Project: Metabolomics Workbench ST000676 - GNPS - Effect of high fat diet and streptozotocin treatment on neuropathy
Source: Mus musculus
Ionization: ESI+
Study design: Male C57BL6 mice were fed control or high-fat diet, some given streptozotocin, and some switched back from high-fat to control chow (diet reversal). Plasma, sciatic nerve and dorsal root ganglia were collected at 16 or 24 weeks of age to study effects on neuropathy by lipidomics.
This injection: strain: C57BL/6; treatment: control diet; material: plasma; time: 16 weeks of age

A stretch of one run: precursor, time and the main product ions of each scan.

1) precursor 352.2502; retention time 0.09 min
(59.0629, 4); (74.0967, 100); (128.9536, 4); (202.9175, 7); (279.0882, 8); (317.2017, 5); (352.2455, 57)

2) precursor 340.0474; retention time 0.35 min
(71.0385, 12); (73.0357, 7); (88.0642, 15); (90.0608, 8); (177.0427, 38); (179.0396, 100); (181.0371, 32); (181.9957, 4); (224.0267, 8); (232.0419, 5); (234.0405, 7); (285.0432, 7); (287.0434, 15)

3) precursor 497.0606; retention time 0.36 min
(177.0428, 89); (179.0385, 43); (198.0923, 41); (198.8651, 28); (200.8557, 24); (256.8141, 25); (283.0473, 31); (285.0466, 100); (312.8195, 33); (316.7781, 83); (338.0456, 73); (338.0626, 46); (389.0576, 45); (391.0648, 26)

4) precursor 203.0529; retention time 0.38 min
(104.9919, 4); (120.9663, 100); (203.0518, 43)

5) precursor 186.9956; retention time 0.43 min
(104.9930, 100); (112.8969, 15); (186.9964, 46)

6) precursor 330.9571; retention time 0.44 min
(104.9931, 33); (112.8970, 5); (114.8929, 5); (136.9411, 7); (150.9763, 11); (166.9507, 100); (167.0076, 6); (233.0450, 5); (249.0150, 10); (271.1029, 40); (287.0606, 6); (299.1341, 3); (314.1397, 3); (330.9567, 44)

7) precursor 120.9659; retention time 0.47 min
(51.0245, 3); (61.0419, 7); (61.0664, 19); (65.0396, 4); (77.0406, 5); (79.9904, 20); (91.0562, 11); (102.9701, 2); (103.0546, 4); (120.9662, 100)

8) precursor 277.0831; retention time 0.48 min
(96.9230, 1); (112.8944, 29); (136.9391, 2); (157.0488, 1); (235.1700, 1); (260.1959, 1); (277.0840, 100)

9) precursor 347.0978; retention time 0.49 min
(120.9664, 100); (287.0768, 81); (347.0978, 46)

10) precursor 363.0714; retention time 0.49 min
(136.9399, 100); (303.0511, 29); (346.0155, 5); (363.0715, 17)

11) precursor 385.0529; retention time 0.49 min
(120.9644, 2); (136.9393, 34); (287.0775, 2); (302.9508, 1); (303.0510, 39); (303.1186, 17); (325.0315, 29); (325.1007, 2); (367.9854, 2); (385.0536, 100)

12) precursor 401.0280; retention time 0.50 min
(136.9392, 51); (303.0509, 25); (303.1190, 9); (317.1237, 2); (319.0928, 75); (341.0045, 33); (341.0714, 5); (345.1446, 3); (383.9701, 5); (401.0244, 100)

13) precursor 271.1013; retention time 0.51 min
(112.8950, 4); (114.8937, 4); (120.0925, 3); (135.0796, 3); (136.0801, 4); (202.9722, 2); (211.1744, 2); (211.1855, 7); (229.1604, 2); (235.0593, 4); (236.1671, 2); (253.2088, 3); (254.1444, 8); (271.1024, 100)

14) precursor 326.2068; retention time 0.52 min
(98.9217, 20); (174.9906, 3); (225.0086, 2); (255.1877, 2); (266.1584, 5); (280.1613, 3); (285.1456, 3); (291.1619, 2); (291.1878, 7); (291.2029, 5); (309.2042, 7); (309.2307, 4); (309.2484, 2); (326.2093, 100)

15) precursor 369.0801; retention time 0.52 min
(105.0667, 3); (279.0143, 5); (287.0124, 4); (287.0785, 5); (287.1284, 4); (287.1405, 3); (287.1786, 3); (301.1341, 4); (307.0214, 3); (309.0576, 6); (310.1190, 3); (324.9982, 4); (351.1870, 4); (369.0810, 100)

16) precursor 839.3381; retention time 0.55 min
(425.1352, 61); (453.1664, 100); (839.3372, 12)

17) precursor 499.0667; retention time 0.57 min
(112.8960, 17); (273.0642, 12); (366.0195, 6); (425.1372, 100); (439.1949, 5); (481.1624, 4); (499.0651, 51)

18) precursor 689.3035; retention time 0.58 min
(274.1837, 5); (275.1907, 4); (409.1631, 16); (410.1723, 5); (411.1686, 7); (425.1370, 100); (437.1943, 51); (438.1963, 7); (453.1683, 49); (454.1764, 4); (455.1707, 9); (689.3115, 23)

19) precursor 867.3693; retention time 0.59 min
(451.7297, 5); (453.1664, 100); (454.0589, 9); (454.3967, 13); (454.7226, 25); (454.8838, 7); (455.0643, 6); (867.3696, 13)

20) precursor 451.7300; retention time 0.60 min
(121.1023, 9); (183.0415, 22); (225.0295, 61); (283.1982, 27); (285.1802, 27); (355.2548, 31); (399.3035, 24); (417.2995, 47); (417.3226, 42); (433.3459, 34); (434.3248, 17); (435.1601, 100); (435.1797, 25); (435.2386, 25)

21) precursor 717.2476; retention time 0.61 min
(437.1930, 20); (438.1955, 14); (439.1987, 13); (453.1664, 100); (717.2520, 16)

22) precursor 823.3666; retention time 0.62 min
(409.1615, 25); (437.1929, 100); (823.3646, 41)

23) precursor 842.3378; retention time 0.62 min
(425.1349, 5); (426.1366, 10); (427.1357, 25); (428.1391, 19); (453.1675, 20); (454.1701, 37); (455.1674, 100); (456.1671, 94); (842.3440, 54)

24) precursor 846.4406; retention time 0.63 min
(119.0854, 14); (135.0802, 5); (281.1378, 14); (295.1174, 5); (397.2002, 5); (415.2095, 100); (432.2364, 59); (846.4390, 21)

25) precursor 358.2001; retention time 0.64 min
(135.0800, 6); (161.0941, 6); (191.1053, 44); (255.1091, 2); (256.1134, 3); (256.9616, 4); (298.1255, 4); (305.2512, 3); (315.1349, 1); (316.1377, 2); (323.2490, 3); (341.0953, 14); (341.2400, 2); (358.1995, 100)

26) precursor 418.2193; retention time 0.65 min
(119.0857, 35); (120.0885, 34); (121.0930, 9); (133.0623, 2); (135.0781, 4); (136.0833, 3); (282.1327, 1); (283.1473, 2); (284.1471, 2); (297.1222, 2); (298.1239, 2); (383.2231, 3); (401.2043, 3); (418.2168, 100)

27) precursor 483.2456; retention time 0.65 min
(69.0460, 26); (119.0858, 11); (332.1449, 2); (378.0783, 2); (388.1979, 3); (397.2036, 3); (415.2135, 32); (423.0878, 2); (425.1248, 3); (425.1393, 3); (434.1532, 6); (434.1685, 2); (466.1809, 19); (483.2502, 100)

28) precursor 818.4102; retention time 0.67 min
(119.0852, 9); (281.1390, 5); (387.1862, 30); (404.2088, 13); (415.2112, 100); (432.2373, 56); (818.4183, 41)

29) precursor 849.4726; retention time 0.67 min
(119.0858, 14); (120.0889, 8); (135.0806, 4); (281.1374, 5); (282.1412, 5); (415.2120, 49); (416.2158, 100); (417.2182, 98); (418.2217, 48); (432.2371, 31); (433.2412, 62); (434.2443, 59); (435.2462, 32); (437.1936, 4)

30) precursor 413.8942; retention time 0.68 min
(102.1270, 6); (111.0412, 8); (112.8946, 6); (119.0836, 69); (133.0643, 17); (135.0763, 5); (261.1097, 14); (263.1234, 45); (263.1560, 24); (267.1354, 7); (279.1335, 7); (397.0640, 13); (397.2078, 100); (397.2751, 29)
